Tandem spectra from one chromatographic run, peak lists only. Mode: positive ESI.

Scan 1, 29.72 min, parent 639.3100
583.2767 100
582.3343 42
433.1866 15
581.4135 5
583.9552 4
387.1583 4
527.2579 3

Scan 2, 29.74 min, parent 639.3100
583.2899 100
582.3128 44
433.1797 16
387.1835 4
581.3963 4
527.2408 3
526.2272 2

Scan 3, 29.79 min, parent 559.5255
542.5016 100
280.2876 60
524.4749 37
416.4922 13
402.3921 9
525.5723 8
503.7050 7
541.6791 6
507.4849 6
433.2679 5

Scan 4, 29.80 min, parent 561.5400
280.2934 100
544.5782 45
543.4927 16
526.5266 11
263.2348 9
498.4536 8
527.5996 6
319.3452 4
165.1441 4
417.4878 3

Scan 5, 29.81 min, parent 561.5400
280.2701 100
544.5160 77
282.2744 58
543.4825 18
263.1752 14
526.6249 12
281.2688 12
451.3274 7
417.3112 7
362.7638 6

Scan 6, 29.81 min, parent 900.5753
621.4036 100
509.2674 31
844.4974 28
883.6638 25
565.3622 25
682.5159 21
601.5575 17
271.3006 13
865.5455 12
515.3441 11

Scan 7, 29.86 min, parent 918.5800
637.3394 100
639.2983 34
638.3494 33
901.6708 8
283.2357 8
900.4326 4
883.6628 3
582.1155 3
858.4836 3
282.2146 3

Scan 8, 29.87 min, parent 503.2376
377.0948 100
321.0314 59
503.2363 50
147.0219 16
433.1584 13
447.1732 11
117.0111 7
165.0325 6
347.0849 3
241.0638 3

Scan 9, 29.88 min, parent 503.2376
377.0905 100
433.1055 99
447.1775 27
433.7344 3
485.4070 3

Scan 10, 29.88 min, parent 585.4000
220.1796 100
219.1763 85
221.1828 40
311.2968 5
133.0870 4
163.1131 4
164.1165 3

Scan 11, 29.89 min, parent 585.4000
220.1230 100
219.1717 84
221.1003 41
568.4740 13
567.5942 3
456.2466 3
512.2405 3
311.2652 2

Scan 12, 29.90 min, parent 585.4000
220.1218 100
219.1387 81
221.1287 45
568.4184 10
456.2055 3
512.2379 3
567.5061 3
455.1328 3
511.3080 2

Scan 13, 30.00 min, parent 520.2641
503.2640 100
502.5645 25
511.7224 17
501.7772 8
433.2184 5
283.2914 5
414.7754 5
311.3773 5
312.2049 4
488.6851 4

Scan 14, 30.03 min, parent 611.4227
499.2444 100
443.1808 42
387.1173 8
555.3073 6
285.0116 5
356.0737 4
286.0127 3
221.0860 3
392.1609 3
299.0633 3

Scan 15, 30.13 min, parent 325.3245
307.3273 100
253.2570 56
280.2320 43
235.1965 41
289.3341 38
217.2671 25
193.1894 11
151.1751 11
269.2516 10
179.2329 10

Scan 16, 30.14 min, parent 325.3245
307.3524 100
235.2008 64
253.2288 59
289.3598 41
217.2423 21
193.2119 20
205.1773 14
169.1567 11
111.1127 10
308.2152 10

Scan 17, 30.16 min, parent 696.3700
679.4279 100
311.3410 67
684.8408 49
678.3415 46
312.3129 44
637.1892 34
661.1135 33
640.3959 24
687.9078 22
638.2627 20

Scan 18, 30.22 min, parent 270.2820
158.1320 100
215.1652 72
216.1855 37
252.1875 16
197.1539 9
198.1572 6
253.1259 6
234.2155 5
195.2043 3
177.1632 2

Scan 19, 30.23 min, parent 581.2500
581.2487 100
525.1850 88
393.0902 66
337.0267 48
469.1224 22
147.1182 11
239.0490 9
295.1124 4
189.1655 3

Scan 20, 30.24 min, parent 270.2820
158.1357 100
215.1758 84
216.1736 41
252.2141 17
197.2314 13
234.2869 5
178.2214 5
253.2139 4
214.1745 2
177.2306 2

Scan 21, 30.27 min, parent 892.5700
581.2484 100
637.3116 46
525.1838 19
256.2659 15
283.2658 12
284.2685 9
393.0914 6
285.2705 4
133.0874 3

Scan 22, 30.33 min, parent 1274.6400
637.3524 100
638.3643 93
581.3272 42
582.3682 31
525.3239 14
526.2697 8
469.1710 4

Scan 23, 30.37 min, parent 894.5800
639.4033 100
638.3359 80
637.3563 27
582.3097 3

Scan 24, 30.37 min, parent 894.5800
639.3069 100
638.3192 86
637.3695 27
582.2881 2

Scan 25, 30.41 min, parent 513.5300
257.2393 100
256.2531 55
258.2365 54

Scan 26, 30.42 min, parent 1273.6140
637.3339 100
581.2622 37
525.1833 16
469.2702 3

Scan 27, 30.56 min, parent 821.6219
184.0751 100
550.4944 64
565.4476 26
589.0578 25
750.4946 23
651.7579 22
340.2950 21
711.1657 20
270.2759 19
240.9469 19

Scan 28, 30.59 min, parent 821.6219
550.5945 100
804.5637 74
549.7264 57
566.4712 54
805.4899 52
522.4722 50
803.5209 50
565.5157 48
256.2623 45
578.7773 34

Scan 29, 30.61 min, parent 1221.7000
966.5291 100
1043.0940 65
774.5676 62
902.6672 61
903.6483 55
1203.6815 52
952.1399 46
648.4421 44
658.2123 38
1147.6162 37

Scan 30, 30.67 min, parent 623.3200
623.3228 100
434.1608 30
433.1580 17
435.1637 16
147.1181 5
244.9995 5
378.0985 4
148.1215 4
377.0949 3
321.0314 2

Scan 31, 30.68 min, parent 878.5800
623.3946 100
622.4282 58
579.6753 29
605.7332 23
621.4709 20
577.5768 13
843.3677 11
861.8384 10
873.6387 8
860.6331 6

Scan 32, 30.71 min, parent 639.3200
583.2537 100
527.1898 24
433.1574 23
582.2500 22
639.3175 21
331.1329 15
387.1962 15
526.1873 11
377.0947 7
394.0933 6

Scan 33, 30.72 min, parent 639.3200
583.2946 100
582.3676 67
433.1769 15
581.3940 8
387.2874 5
527.2527 3
526.2783 2

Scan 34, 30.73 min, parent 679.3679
621.3151 100
184.0749 66
481.7981 15
124.9675 15
107.0322 14
357.4047 14
90.8779 14
148.1400 14
136.8251 14

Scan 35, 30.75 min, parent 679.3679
621.3516 100
623.4126 13
622.2825 6
661.5166 6
667.6013 6
662.5760 5
184.0715 5
337.3667 4
551.7505 2
567.5172 2

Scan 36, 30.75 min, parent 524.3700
469.1225 100
239.0493 27
470.1258 16
337.0271 7
413.0590 6
393.0905 5
295.1126 4
283.1123 4
227.0492 3
141.0713 2

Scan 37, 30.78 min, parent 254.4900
202.7861 100
239.2631 99
128.1017 98

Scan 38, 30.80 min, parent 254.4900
219.1686 100
237.2081 97
149.1169 21
151.1969 10
184.1180 9
137.1234 7
109.0088 6
134.9256 5
177.0539 5

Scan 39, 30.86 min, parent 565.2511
565.2586 100
297.1276 52
509.2009 26
271.2076 23
279.1168 23
223.0537 19
310.3128 18
282.2815 17
215.1446 15
377.0948 14

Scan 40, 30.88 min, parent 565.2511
509.2151 100
335.2004 15
271.2925 8
309.3111 8
281.2724 8
297.1895 7
547.4495 6
279.1792 5
453.1930 5
346.1245 3

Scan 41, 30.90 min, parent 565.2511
509.1899 100
335.1619 13
309.3545 12
297.0976 8
271.1527 7
453.1377 7
547.4700 6
281.3013 6
279.0252 5
241.1324 4

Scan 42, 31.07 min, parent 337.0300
162.9890 100
83.0803 57
141.0299 47
239.0334 43
159.0509 33
254.9616 31
174.9897 28
307.0893 21
227.0323 20
319.1799 18

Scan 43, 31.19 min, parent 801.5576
219.1762 100
311.2970 26
312.3010 23
103.0396 13
405.6595 5
210.2545 5
161.1349 5
356.7591 5
303.6819 4
168.2029 4

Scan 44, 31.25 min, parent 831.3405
195.0378 100
116.9690 31
184.0750 10
311.2954 6
434.4867 4
469.1042 3
808.4179 3
413.0394 3
638.2709 3
227.2271 3

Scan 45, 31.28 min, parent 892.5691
581.2483 100
637.3114 42
525.1867 15
256.2661 13
393.0889 7

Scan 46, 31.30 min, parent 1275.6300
638.3444 100
637.3665 67
639.3494 63
582.2762 39
581.2604 30
583.2748 20
526.2316 14
525.2042 10
527.2885 4
640.1832 3

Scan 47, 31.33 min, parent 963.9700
946.8280 100
283.2415 76
663.3256 17
909.0732 17
311.2686 15
285.3276 15
312.2912 15
911.9017 14
575.6016 13
189.1018 10

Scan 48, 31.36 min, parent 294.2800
277.2454 100
259.2298 58
265.2331 50
196.1446 23
182.1298 22
210.2230 14
245.2008 13
263.2646 11
170.1336 11
156.0942 11

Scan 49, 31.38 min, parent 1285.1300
966.6866 100
967.6104 60
938.9579 20
969.4941 19
656.9639 14
1107.5596 11
1250.4082 10
594.3654 5
820.7482 2

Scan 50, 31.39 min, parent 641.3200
585.2592 100
584.2562 40
529.1960 29
528.1937 22
641.3232 17
396.0975 12
395.0944 9
527.1886 5
397.0990 5
394.0946 5

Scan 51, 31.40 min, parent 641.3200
585.3120 100
584.3352 88
583.3172 17
585.9172 5
528.2906 3
529.3617 3

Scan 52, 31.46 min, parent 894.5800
639.3175 100
638.3441 76
637.3528 24
582.1676 2

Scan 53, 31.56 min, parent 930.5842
311.2968 100
133.0872 23
525.1697 11
581.2297 10
492.1973 10
639.5872 8
139.0850 8
147.8179 8
916.8663 7
245.9506 7

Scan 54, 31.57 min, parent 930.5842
311.2994 100
637.3512 46
294.3013 42
649.3346 16
612.7687 13
921.3325 12
913.8129 9
830.7969 8
603.4612 7
326.1700 7

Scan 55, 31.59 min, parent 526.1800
469.1233 100
470.1267 33
239.0498 29
337.0276 6
413.0598 5
240.0531 4
295.1131 4
283.1127 4
393.0914 4
227.0497 3

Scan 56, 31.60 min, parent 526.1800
469.3568 100
470.0906 28
413.3156 5
239.2848 5

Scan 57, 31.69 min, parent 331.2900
175.0170 100
236.9732 5
176.0203 5
108.0453 3
98.9852 3
251.0492 2

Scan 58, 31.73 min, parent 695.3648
658.7592 100
686.5391 91
637.4168 76
591.6836 67
579.2436 65
639.3089 38
184.1604 30
539.4042 25
362.3385 17
219.2491 16

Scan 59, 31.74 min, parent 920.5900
638.3698 100
639.3574 96
637.3813 26
582.2032 4
583.3499 3
581.2316 2

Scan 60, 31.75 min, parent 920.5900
639.3235 100
638.3367 98
637.3594 30
582.3196 5
583.2860 4
639.9932 4

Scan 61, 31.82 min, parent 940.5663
659.4504 100
836.6682 17
665.6737 12
637.4874 10
884.2301 9
601.7186 8
789.5753 7
880.1520 7
781.7035 6
302.3095 5

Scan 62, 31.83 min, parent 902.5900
621.3145 100
283.2125 64
637.4783 33
603.5557 30
361.9295 22
703.5437 17
825.6913 17
577.8253 13
605.7430 12
327.1135 8

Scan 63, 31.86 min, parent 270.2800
253.2791 100
158.1734 34
252.3031 18
234.2787 7
125.1236 7
126.1303 4

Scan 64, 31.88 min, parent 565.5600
283.2556 100
284.2437 61
282.2929 51
266.2336 4
248.2383 2
247.2625 2

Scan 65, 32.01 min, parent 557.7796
540.4710 100
548.1329 52
539.3792 51
522.6174 34
449.3240 21
417.2543 19
523.5572 17
536.6918 17
313.1497 16
521.5247 14

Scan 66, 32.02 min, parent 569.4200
288.2649 100
428.7512 52
513.3328 32
551.6014 30
552.5555 14
560.5396 12
339.2447 11
526.2764 9
555.1720 8
289.1262 7

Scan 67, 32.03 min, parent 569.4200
288.2285 100
428.8073 51
551.4309 31
513.2711 24
442.0643 23
552.4528 14
339.3801 9
560.1412 8
289.1947 5
547.7763 5

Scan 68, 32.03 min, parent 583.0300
301.2551 100
301.7570 35
526.1884 16
527.1902 6
441.8910 5
394.0938 4
393.0897 3
442.3943 3

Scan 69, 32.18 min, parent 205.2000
149.0888 100
135.0963 98
121.0758 74
163.1386 38
123.0947 28
107.0776 26
109.1103 26
95.1046 14
93.0778 11
177.1899 8

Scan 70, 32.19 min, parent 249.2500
164.1932 100
150.1662 91
193.2102 61
151.1378 51
136.1752 49
167.2082 38
124.1644 29
149.1440 23
109.1108 13
138.0341 8

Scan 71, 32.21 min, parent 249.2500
164.1970 100
193.2042 68
151.1554 68
137.1772 52
122.0890 47
178.1663 44
166.1646 41
136.1705 37
179.1974 33
149.1284 33

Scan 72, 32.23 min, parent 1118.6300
977.9814 100
800.6342 72
482.4728 48
815.8632 23
341.2558 19
976.9805 19
976.0338 14
581.2730 13
1084.4160 13
1002.3237 13

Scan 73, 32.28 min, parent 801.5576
219.1053 100
784.3086 34
728.4219 10
203.1422 7
560.2492 3
782.7545 3
745.5903 2
219.9632 2
504.2286 2

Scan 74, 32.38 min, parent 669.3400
613.2742 100
669.3372 92
369.1859 61
557.2111 29
313.1227 12
283.1118 5
181.0275 4
245.0958 3
339.1751 2
383.2016 2

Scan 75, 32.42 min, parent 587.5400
446.3373 100
569.5966 76
370.1682 70
570.5259 53
531.3845 37
578.2393 32
494.0880 30
572.5592 25
558.3542 21
338.7118 16

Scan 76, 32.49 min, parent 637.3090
581.2487 100
525.1849 32
637.3115 17
393.0901 14
337.0265 5
469.1222 3

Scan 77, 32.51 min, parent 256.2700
116.1016 100
143.9380 74
130.1532 43
203.1574 32
214.1408 28
128.0785 28
172.2099 26
183.1518 16
144.8527 16

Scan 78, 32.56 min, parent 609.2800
553.2485 100
353.2161 17
257.0657 15
361.0618 10
271.1967 5
193.0799 4
554.2431 4
297.0835 4
147.0921 3
229.0594 3

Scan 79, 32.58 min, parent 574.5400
433.9038 100
293.2668 49
434.4052 45
302.2722 19
442.9092 14
293.7681 14
443.4103 6
302.7735 5
311.2770 2

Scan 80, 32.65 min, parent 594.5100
313.2385 100
346.2112 86
344.1960 29
282.2815 26
263.2394 21
280.2660 14
362.2055 13
338.2028 9
245.2287 8
184.0276 8

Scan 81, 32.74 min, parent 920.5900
639.3485 100
638.3217 97
637.3669 36
583.3428 4
640.5698 3
582.3476 2

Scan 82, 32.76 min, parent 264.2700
247.1510 100
151.1256 17
95.0914 11
135.1409 7
125.1633 7
123.1653 6
139.1522 6
163.1912 6
177.2307 6
153.1792 5

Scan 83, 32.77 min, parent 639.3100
583.2538 100
639.3171 41
582.2509 22
527.1913 16
526.1884 6
394.0939 4
395.0941 3
433.1565 2

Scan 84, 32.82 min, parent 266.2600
248.2061 100
247.2173 43
95.0939 10
111.1083 8
109.0690 8
81.1175 8
151.1158 7
149.1659 6
163.1578 6
165.1631 6

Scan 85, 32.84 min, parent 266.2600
248.2198 100
247.2367 46
95.0202 12
97.0588 9
151.1086 9
135.1544 9
149.0403 8
111.0540 7
109.0977 7
81.0926 7

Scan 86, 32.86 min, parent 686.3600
669.5510 100
668.4821 41
571.5780 28
405.2700 27
429.1559 26
496.3936 20
677.9893 18
545.9688 18
651.6860 17
431.3449 16

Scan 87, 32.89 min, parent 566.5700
283.2507 100
284.2488 99
285.2945 47
282.2300 42
510.3797 13
552.7812 9
509.3125 5
548.5856 5
557.0345 5
425.4796 4

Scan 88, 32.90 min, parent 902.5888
621.3805 100
603.4772 22
574.6897 15
490.4331 11
813.2101 10
884.5867 10
577.6274 9
831.1621 7
702.3875 6

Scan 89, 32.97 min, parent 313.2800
257.2498 100
239.2189 77
95.0995 31
109.0973 27
81.0866 24
123.1044 22
83.0855 21
137.1178 16
97.1340 14
221.1876 10

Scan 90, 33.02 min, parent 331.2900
175.0173 100
98.9852 27
108.0456 24
331.2944 19
316.8271 11
126.1567 10
134.0693 10
297.9073 10
106.9906 9
187.0732 9

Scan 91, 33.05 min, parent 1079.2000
798.5002 100
759.9930 75
1047.4153 53
884.5953 53
761.2458 52
1061.4875 46
979.7197 45
353.3315 37
604.8461 36
715.6884 35

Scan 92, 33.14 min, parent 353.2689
335.3818 100
151.1286 50
317.3713 46
137.1668 34
109.1002 25
97.1289 23
165.1972 22
309.3061 21
233.2826 20
265.2324 20

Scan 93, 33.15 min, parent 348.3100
331.2726 100
108.9676 66
141.1796 59

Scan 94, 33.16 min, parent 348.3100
331.3155 100
330.3634 80
151.1063 38
313.2425 33
292.2264 32
179.1575 26
228.9799 26
250.1092 22
152.0497 21
312.2962 21

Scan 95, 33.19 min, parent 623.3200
567.2794 100
434.1493 71
511.1935 41
566.2844 40
433.1558 34
435.1715 29
510.2430 25
417.1710 19
336.2516 10
337.1890 9

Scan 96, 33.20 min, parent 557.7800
313.1226 100
540.4808 64
275.1121 34
523.4565 21
133.0869 16
535.4197 11
165.0727 11
314.0453 11
161.1370 11
126.1166 11

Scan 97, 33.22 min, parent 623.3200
567.2563 100
434.1649 69
433.1555 50
566.2859 33
511.1866 28
435.1404 24
510.1986 23
417.1896 16
336.1562 10
454.2324 8

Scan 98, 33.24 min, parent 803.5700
219.1026 100
220.1073 71
786.4237 56
221.1330 21
730.5293 14
785.3320 9
522.1930 7
729.4762 7
747.2379 5
663.0909 4

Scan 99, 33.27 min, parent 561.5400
561.5410 100
544.5508 59
543.3436 34
280.3274 26
526.5771 19
501.5229 11
387.3561 8
489.4140 7
534.2638 7
509.5420 6

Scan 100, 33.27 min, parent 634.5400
617.2626 100
184.0769 89
308.8625 88
531.8524 88
435.1715 84
388.2780 84
244.0094 80
454.7466 78
568.7305 78
99.1130 75

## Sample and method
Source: Mus musculus
Acquired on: LTQ Orbitrap Velos
Study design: Lipidomics of mouse dendritic cells infected with wild-type West Nile virus (NY strain), compared with mock-inoculated and untreated cells. Cells were sampled over a time course from 0 to 24 hours with two biological replicates per condition.
Preparation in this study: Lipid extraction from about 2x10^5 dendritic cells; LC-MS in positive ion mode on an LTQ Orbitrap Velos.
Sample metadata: treatment: mock inoculum; material: dendritic cells; time: 12 h; method: lipidomics, positive mode, LTQ Orbitrap Velos
Study: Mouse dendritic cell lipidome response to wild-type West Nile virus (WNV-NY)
